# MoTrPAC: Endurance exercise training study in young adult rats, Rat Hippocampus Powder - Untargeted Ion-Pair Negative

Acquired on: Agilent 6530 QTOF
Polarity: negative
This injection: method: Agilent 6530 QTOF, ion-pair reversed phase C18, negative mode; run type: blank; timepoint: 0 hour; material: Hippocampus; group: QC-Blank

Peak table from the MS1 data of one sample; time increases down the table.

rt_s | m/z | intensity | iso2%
867 | 1142.041 | 1.6e3 | -
867 | 1111.030 | 1.6e3 | -
867 | 1129.041 | 1.5e3 | -
867 | 1175.041 | 1.4e3 | -
867 | 1000.046 | 1.3e3 | -
867 | 912.013 | 1.2e3 | -
867 | 1020.044 | 1.1e3 | -
867 | 1099.038 | 1.1e3 | -
867 | 995.030 | 1.0e3 | -
867 | 1148.122 | 1.0e3 | -
867 | 920.018 | 1.0e3 | -
867 | 896.025 | 7.2e2 | -
867 | 910.024 | 7.1e2 | -
868 | 990.012 | 1.7e3 | -
868 | 1194.032 | 1.7e3 | -
868 | 1146.020 | 1.6e3 | -
868 | 962.013 | 1.5e3 | -
868 | 1028.008 | 1.4e3 | -
868 | 1129.006 | 1.3e3 | -
868 | 978.975 | 1.2e3 | -
869 | 1024.034 | 1.5e3 | -
869 | 1015.018 | 1.4e3 | -
869 | 1060.008 | 1.4e3 | -
869 | 727.575 | 1.1e3 | -
869 | 728.578 | 1.0e3 | -
869 | 551.019 | 8.1e2 | -
869 | 882.595 | 7.3e2 | -
869 | 1124.171 | 6.9e2 | -
870 | 1090.034 | 1.7e3 | -
870 | 954.040 | 1.7e3 | -
870 | 982.025 | 1.6e3 | -
870 | 1139.041 | 1.4e3 | -
870 | 1039.027 | 1.4e3 | -
870 | 1093.035 | 1.2e3 | -
870 | 938.013 | 1.2e3 | -
870 | 919.017 | 1.2e3 | -
870 | 975.025 | 9.8e2 | -
870 | 924.022 | 8.9e2 | -
870 | 962.029 | 8.4e2 | -
871 | 1156.027 | 1.7e3 | -
871 | 1082.019 | 1.7e3 | -
871 | 512.294 | 1.6e3 | -
871 | 491.313 | 1.6e3 | -
871 | 493.325 | 1.4e3 | -
871 | 1177.015 | 1.4e3 | -
871 | 964.011 | 1.3e3 | -
871 | 667.610 | 1.3e3 | -
871 | 1071.017 | 1.3e3 | -
871 | 1115.038 | 1.1e3 | -
871 | 1079.017 | 1.1e3 | -
871 | 787.597 | 1.1e3 | -
871 | 1061.029 | 1.0e3 | -
871 | 556.969 | 1.0e3 | -
871 | 63.992 | 8.8e2 | -
871 | 909.021 | 8.1e2 | -
871 | 896.982 | 7.5e2 | -
871 | 543.308 | 6.8e2 | -
872 | 471.992 | 1.5e3 | -
872 | 1012.012 | 1.4e3 | -
872 | 486.268 | 8.9e2 | -
872 | 896.005 | 7.2e2 | -
873 | 1123.001 | 1.7e3 | -
873 | 996.015 | 1.6e3 | 74
873 | 1054.045 | 1.5e3 | -
873 | 1146.058 | 1.5e3 | -
873 | 1128.048 | 1.4e3 | -
873 | 132.925 | 1.4e3 | -
873 | 974.035 | 1.3e3 | -
873 | 1192.055 | 1.3e3 | -
873 | 542.313 | 1.3e3 | -
873 | 1001.031 | 1.0e3 | -
873 | 940.022 | 1.0e3 | -
873 | 644.336 | 7.5e2 | -
874 | 545.271 | 1.5e3 | -
874 | 952.015 | 1.2e3 | -
874 | 1067.014 | 9.8e2 | -
874 | 1081.021 | 8.8e2 | -
874 | 904.008 | 8.1e2 | -
875 | 1088.023 | 1.5e3 | -
875 | 1165.036 | 1.4e3 | -
875 | 1066.027 | 1.4e3 | -
875 | 309.174 | 1.3e3 | -
875 | 1068.041 | 1.2e3 | -
875 | 956.013 | 1.1e3 | -
875 | 939.023 | 8.7e2 | -
875 | 716.296 | 8.7e2 | -
875 | 801.266 | 7.5e2 | -
875 | 883.617 | 7.3e2 | -
876 | 1162.031 | 1.7e3 | -
876 | 1118.018 | 1.5e3 | -
876 | 132.921 | 1.3e3 | -
876 | 1032.017 | 1.2e3 | -
876 | 647.317 | 1.2e3 | -
876 | 972.013 | 1.1e3 | -
876 | 975.006 | 7.4e2 | -
876 | 844.950 | 6.5e2 | -
877 | 1124.040 | 1.6e3 | -
877 | 557.178 | 1.5e3 | -
877 | 1152.037 | 1.4e3 | -
877 | 825.563 | 1.4e3 | -
